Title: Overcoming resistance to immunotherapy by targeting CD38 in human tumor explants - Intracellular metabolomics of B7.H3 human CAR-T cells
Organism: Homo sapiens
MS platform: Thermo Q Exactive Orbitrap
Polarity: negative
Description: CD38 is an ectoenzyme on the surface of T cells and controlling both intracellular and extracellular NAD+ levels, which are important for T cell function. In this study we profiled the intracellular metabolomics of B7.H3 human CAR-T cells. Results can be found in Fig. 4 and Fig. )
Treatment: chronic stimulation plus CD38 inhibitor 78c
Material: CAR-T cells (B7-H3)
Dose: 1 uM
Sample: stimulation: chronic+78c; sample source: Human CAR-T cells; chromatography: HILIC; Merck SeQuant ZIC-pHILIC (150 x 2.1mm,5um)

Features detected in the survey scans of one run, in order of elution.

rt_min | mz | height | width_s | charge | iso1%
11.46 | 417.058 | 2.1e5 | 11 | - | -
11.46 | 245.041 | 2.1e5 | 11 | - | -
11.48 | 241.011 | 5.7e5 | 11 | - | -
11.50 | 118.998 | 1.3e6 | 4 | - | -
11.50 | 421.006 | 3.1e5 | 14 | - | -
11.50 | 387.056 | 1.6e5 | 33 | - | -
11.52 | 117.019 | 7.4e5 | 32 | - | -
11.52 | 161.009 | 6.2e5 | 22 | - | -
11.52 | 341.072 | 6.0e5 | 14 | 1 | 14
11.52 | 270.025 | 2.0e5 | 13 | - | -
11.52 | 141.019 | 1.9e5 | 25 | - | -
11.52 | 413.020 | 1.8e5 | 25 | - | -
11.54 | 88.988 | 1.3e6 | 21 | - | -
11.54 | 263.040 | 3.9e5 | 13 | - | -
11.54 | 306.939 | 3.4e5 | 11 | - | -
11.54 | 206.030 | 2.3e5 | 15 | - | -
11.54 | 315.984 | 2.2e5 | 25 | - | -
11.56 | 316.980 | 8.0e5 | 29 | - | -
11.56 | 125.024 | 2.8e5 | 28 | - | -
11.56 | 73.029 | 2.4e5 | 14 | - | -
11.58 | 334.046 | 4.2e5 | 14 | - | -
11.58 | 201.040 | 2.5e5 | 36 | - | -
11.58 | 185.045 | 2.4e5 | 14 | - | -
11.58 | 271.056 | 2.2e5 | 13 | - | -
11.58 | 227.030 | 1.7e5 | 20 | - | -
11.60 | 257.030 | 1.0e6 | 14 | 1 | 11
11.60 | 222.972 | 9.2e5 | 12 | - | -
11.60 | 334.009 | 7.2e5 | 9 | - | -
11.60 | 289.067 | 4.7e5 | 11 | - | -
11.60 | 263.021 | 4.4e5 | 8 | - | -
11.60 | 455.084 | 3.9e5 | 12 | - | -
11.60 | 170.009 | 2.5e5 | 27 | - | -
11.62 | 300.949 | 1.5e6 | 12 | - | -
11.62 | 178.982 | 1.4e6 | 12 | - | -
11.62 | 299.953 | 4.5e5 | 11 | - | -
11.62 | 365.016 | 3.8e5 | 8 | - | -
11.62 | 177.986 | 3.6e5 | 11 | - | -
11.62 | 378.926 | 2.5e5 | 14 | - | -
11.62 | 183.041 | 2.2e5 | 19 | - | -
11.62 | 221.975 | 1.9e5 | 12 | - | -
11.62 | 246.990 | 1.9e5 | 7 | - | -
11.62 | 256.959 | 1.9e5 | 12 | - | -
11.66 | 282.993 | 3.3e5 | 25 | - | -
11.68 | 245.030 | 6.7e5 | 30 | 1 | 9
11.68 | 242.030 | 3.1e5 | 12 | - | -
11.68 | 215.019 | 2.6e5 | 27 | - | -
11.68 | 335.073 | 2.1e5 | 12 | - | -
11.68 | 301.949 | 2.0e5 | 11 | - | -
11.68 | 143.035 | 1.9e5 | 13 | - | -
11.70 | 263.051 | 8.1e5 | 9 | 1 | 9
11.70 | 235.045 | 6.9e5 | 28 | - | -
11.70 | 219.062 | 6.0e5 | 11 | - | -
11.70 | 252.982 | 3.7e5 | 11 | - | -
11.70 | 173.957 | 3.1e5 | 82 | - | -
11.70 | 162.960 | 2.9e5 | 23 | - | -
11.70 | 291.087 | 2.8e5 | 13 | - | -
11.70 | 301.020 | 2.8e5 | 12 | - | -
11.70 | 122.967 | 1.8e5 | 29 | - | -
11.72 | 246.025 | 5.3e5 | 11 | - | -
11.72 | 291.035 | 4.4e5 | 16 | 1 | 14
11.72 | 451.072 | 3.7e5 | 14 | 1 | 20
11.72 | 435.077 | 1.8e5 | 16 | - | -
11.73 | 265.056 | 8.2e5 | 11 | 1 | 9
11.73 | 336.898 | 5.1e5 | 34 | 1 | 29
11.73 | 309.046 | 5.0e5 | 12 | - | -
11.73 | 276.931 | 3.4e5 | 35 | - | -
11.73 | 367.051 | 2.1e5 | 20 | - | -
11.73 | 333.046 | 1.8e5 | 44 | - | -
11.73 | 320.895 | 1.7e5 | 29 | - | -
11.73 | 328.924 | 1.6e5 | 32 | - | -
11.75 | 258.920 | 8.2e5 | 40 | - | -
11.75 | 135.025 | 3.0e5 | 7 | - | -
11.75 | 461.057 | 2.1e5 | 14 | - | -
11.75 | 259.920 | 1.7e5 | 25 | - | -
11.77 | 317.062 | 4.0e5 | 12 | - | -
11.77 | 343.030 | 3.1e5 | 14 | - | -
11.77 | 257.924 | 2.3e5 | 41 | - | -
11.77 | 358.880 | 1.8e5 | 21 | - | -
11.77 | 220.936 | 1.7e5 | 33 | - | -
11.79 | 76.970 | 1.3e6 | 8 | - | -
11.79 | 96.977 | 7.0e5 | 9 | - | -
11.79 | 477.068 | 5.9e5 | 13 | 1 | 17
11.79 | 194.905 | 5.6e5 | 26 | - | -
11.79 | 272.883 | 2.6e5 | 11 | - | -
11.79 | 315.035 | 1.7e5 | 16 | - | -
11.79 | 228.931 | 1.6e5 | 19 | - | -
11.79 | 194.939 | 1.6e5 | 32 | - | -
11.81 | 305.051 | 1.4e6 | 9 | 1 | 11
11.81 | 233.030 | 5.6e5 | 18 | - | -
11.81 | 113.024 | 5.4e5 | 12 | - | -
11.81 | 85.029 | 4.7e5 | 14 | - | -
11.81 | 416.977 | 2.7e5 | 7 | - | -
11.81 | 174.954 | 2.6e5 | 47 | - | -
11.81 | 309.009 | 2.0e5 | 8 | - | -
11.81 | 154.998 | 2.0e5 | 18 | - | -
11.81 | 381.078 | 1.8e5 | 21 | - | -
11.81 | 116.928 | 1.8e5 | 18 | - | -
11.81 | 168.981 | 1.8e5 | 11 | - | -
11.83 | 133.014 | 1.2e6 | 16 | - | -
11.83 | 187.024 | 6.7e5 | 13 | - | -
